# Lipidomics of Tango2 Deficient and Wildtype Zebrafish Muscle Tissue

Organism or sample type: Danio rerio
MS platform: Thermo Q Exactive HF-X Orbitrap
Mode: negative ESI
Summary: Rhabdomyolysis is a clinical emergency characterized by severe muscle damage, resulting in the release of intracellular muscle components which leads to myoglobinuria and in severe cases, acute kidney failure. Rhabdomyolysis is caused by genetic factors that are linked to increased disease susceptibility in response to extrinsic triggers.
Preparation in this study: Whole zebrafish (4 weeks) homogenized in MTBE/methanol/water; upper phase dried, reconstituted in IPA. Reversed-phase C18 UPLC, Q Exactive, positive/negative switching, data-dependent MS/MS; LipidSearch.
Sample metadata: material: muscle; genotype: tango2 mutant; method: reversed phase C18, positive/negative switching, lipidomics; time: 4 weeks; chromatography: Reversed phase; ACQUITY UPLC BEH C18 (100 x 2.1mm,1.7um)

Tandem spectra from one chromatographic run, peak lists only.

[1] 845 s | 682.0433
[
60.9518; 8
83.0496; 3
92.9943; 3
143.0109; 21
170.1374; 3
213.0143; 36
229.0103; 4
239.0103; 6
261.2044; 3
301.7156; 7
453.0335; 100
650.0543; 12
656.7164; 3
680.2580; 3
682.0424; 52
]

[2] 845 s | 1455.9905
[
136.9316; 6
152.9952; 53
238.9696; 11
277.2151; 30
279.2336; 100
280.2341; 8
281.2495; 72
301.7096; 25
604.6288; 8
708.9666; 24
837.4716; 26
839.4855; 12
903.8060; 9
1082.6544; 9
1456.0083; 27
]

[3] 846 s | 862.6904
[
60.9475; 100
118.0639; 44
207.0937; 35
213.0153; 64
376.7416; 38
435.0256; 42
702.0329; 72
]

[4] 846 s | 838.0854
[
60.9428; 39
60.9461; 37
66.9139; 20
78.9581; 50
150.0331; 22
152.9952; 50
234.9550; 20
283.2649; 56
284.2654; 29
396.4710; 23
412.6548; 21
672.2509; 27
701.9469; 38
838.0840; 100
]

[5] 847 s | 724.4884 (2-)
[
152.9953; 23
253.2171; 4
277.2182; 34
278.2199; 5
279.2334; 80
280.2373; 9
281.2491; 100
282.2525; 11
413.2120; 3
415.2256; 8
417.2423; 3
709.7783; 2
709.9259; 3
]

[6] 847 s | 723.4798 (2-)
[
152.9953; 44
253.2156; 6
255.2321; 7
277.2181; 63
278.2193; 7
279.2333; 100
280.2354; 12
280.5260; 2
281.2490; 93
282.2530; 11
283.2650; 16
301.7049; 4
303.2312; 6
305.2477; 3
413.2094; 7
415.2239; 9
721.7828; 2
912.0256; 2
]

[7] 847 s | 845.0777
[
60.9431; 100
60.9462; 53
78.9582; 49
242.9577; 42
467.7368; 42
702.0295; 93
845.0725; 76
]

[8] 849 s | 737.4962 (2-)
[
152.9952; 33
255.2325; 3
277.2177; 39
278.2195; 6
279.2335; 100
280.2375; 16
281.2490; 75
282.2520; 10
303.2296; 3
305.2492; 24
306.2515; 4
307.2648; 43
308.2665; 5
309.2790; 4
413.2092; 4
415.2269; 10
416.2275; 2
708.6931; 3
]

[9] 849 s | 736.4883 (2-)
[
152.9953; 43
153.8861; 2
189.1905; 2
195.6458; 2
253.2153; 8
255.2342; 19
277.2178; 59
278.2201; 5
279.2333; 100
280.2369; 12
281.2492; 93
282.2508; 10
295.2636; 3
301.2162; 7
303.2338; 14
305.2493; 27
306.2520; 5
307.2655; 28
309.2794; 6
413.2098; 10
415.2248; 11
438.9985; 3
587.2585; 3
701.6542; 4
1144.4731; 3
]

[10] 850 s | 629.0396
[
58.8881; 1
60.9540; 2
62.9435; 1
155.1440; 1
408.4469; 1
416.0275; 1
481.0080; 2
487.8783; 1
501.0150; 1
521.0208; 1
609.0331; 3
629.0393; 100
]

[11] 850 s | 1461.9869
[
152.9956; 100
236.1250; 11
267.2326; 29
277.2148; 34
279.2331; 66
281.2473; 40
316.1639; 12
702.2963; 14
708.9199; 19
709.1398; 12
]

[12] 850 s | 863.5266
[
60.9465; 100
60.9495; 60
65.0025; 53
213.0147; 95
555.8486; 73
586.4932; 45
617.6826; 53
701.7734; 93
728.4614; 67
]

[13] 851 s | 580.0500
[
165.0610; 1
219.0713; 2
367.0348; 9
471.0237; 1
491.0464; 2
511.0467; 1
527.6554; 1
549.0339; 1
559.0381; 2
560.0393; 2
580.0503; 100
]

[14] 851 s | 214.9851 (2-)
[
58.6371; 6
60.9457; 9
60.9485; 10
65.7774; 6
70.1634; 6
76.6400; 7
125.8721; 30
128.9951; 15
139.9224; 6
153.1276; 10
157.8634; 9
159.0427; 14
166.9919; 28
171.1022; 9
171.4534; 8
182.8597; 100
194.9875; 62
195.0060; 12
197.1171; 16
]

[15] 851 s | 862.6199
[
60.9450; 100
74.9654; 40
213.0128; 60
230.0705; 46
301.7096; 99
701.7858; 73
812.7297; 45
]

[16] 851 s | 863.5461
[
60.9420; 55
60.9451; 100
213.0152; 63
230.8837; 43
298.3168; 43
301.7097; 74
701.7626; 55
744.9207; 44
]

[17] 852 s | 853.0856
[
60.9481; 24
70.0992; 8
213.0139; 25
424.9475; 8
536.9791; 9
702.3782; 13
853.0923; 100
]

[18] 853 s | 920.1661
[
99.0749; 47
104.1092; 53
144.0469; 44
701.6393; 74
920.1622; 100
]

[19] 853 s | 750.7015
[
56.0241; 5
78.9580; 22
119.0499; 5
152.9954; 58
170.0338; 6
215.8834; 54
277.2179; 26
279.2332; 100
280.2377; 18
281.2489; 73
282.2521; 18
303.2346; 6
305.2484; 34
306.2563; 5
307.2653; 65
308.2697; 9
309.2799; 7
328.8109; 5
372.0396; 5
]

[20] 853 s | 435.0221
[
152.9948; 1
215.8741; 4
307.0003; 1
327.0069; 3
347.0126; 2
354.9805; 1
367.0186; 1
374.9879; 1
395.0014; 1
415.0222; 2
435.0232; 100
]

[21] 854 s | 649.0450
[
60.9523; 2
61.9772; 1
92.9983; 1
124.8923; 1
213.0141; 3
347.0127; 2
367.0198; 2
387.0251; 2
434.0283; 1
435.0221; 16
436.0335; 2
521.0222; 1
532.0297; 1
579.5410; 1
580.0487; 2
629.0404; 2
649.0462; 100
]

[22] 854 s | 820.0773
[
60.9435; 35
77.0385; 11
78.9587; 13
152.9957; 14
282.2531; 16
628.7196; 14
702.1585; 23
710.0684; 13
820.0724; 100
]

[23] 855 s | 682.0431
[
60.9537; 3
63.9068; 3
139.9235; 3
143.0105; 21
213.0143; 38
229.0101; 5
239.0120; 5
301.7065; 5
405.0181; 4
453.0333; 100
537.5557; 4
647.7762; 3
650.0495; 8
682.0427; 46
]

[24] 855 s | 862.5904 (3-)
[
196.4066; 38
219.4270; 66
219.4514; 100
238.0648; 42
435.0146; 72
1979.0691; 49
]

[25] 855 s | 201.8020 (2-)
[
159.8931; 4
164.8357; 100
166.8327; 32
201.8019; 86
]

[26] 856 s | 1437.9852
[
152.9955; 93
232.2086; 10
253.2138; 12
267.2338; 54
269.2450; 13
277.2154; 39
279.2337; 100
281.2493; 75
288.3610; 9
300.2197; 10
319.1267; 11
403.2255; 12
415.2265; 26
695.4666; 13
701.4000; 18
]

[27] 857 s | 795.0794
[
60.9428; 39
60.9459; 24
78.9582; 20
152.9954; 20
174.1061; 16
175.1665; 17
189.1810; 19
281.2504; 32
701.4050; 29
795.0809; 100
]

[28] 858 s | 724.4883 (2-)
[
152.9952; 27
253.2167; 3
255.2323; 4
277.2177; 31
278.2195; 5
279.2335; 75
280.2380; 8
281.2491; 100
282.2526; 12
301.6497; 2
305.2472; 3
413.2084; 4
415.2269; 6
417.2408; 4
708.5393; 3
]

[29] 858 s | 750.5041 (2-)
[
117.6547; 4
135.4349; 4
138.4499; 4
139.0073; 4
152.9953; 60
173.2957; 4
255.2316; 9
277.2175; 36
278.2175; 7
279.2336; 100
280.2366; 21
281.2491; 93
282.2522; 20
283.2598; 12
284.2657; 7
301.2196; 5
301.7100; 7
303.2322; 17
305.2492; 47
307.2650; 68
308.2657; 12
309.2774; 15
327.2314; 7
329.2425; 5
415.2239; 12
702.0798; 5
857.6794; 4
]

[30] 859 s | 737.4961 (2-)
[
152.9953; 41
255.2322; 8
256.2354; 3
277.2178; 40
278.2191; 6
279.2333; 100
280.2371; 11
281.2491; 90
282.2526; 13
303.2315; 5
304.2325; 2
305.2489; 27
306.2523; 5
307.2647; 43
308.2665; 5
309.2770; 8
310.2804; 2
413.2088; 5
415.2248; 10
417.2419; 5
702.0149; 4
1222.9832; 2
]
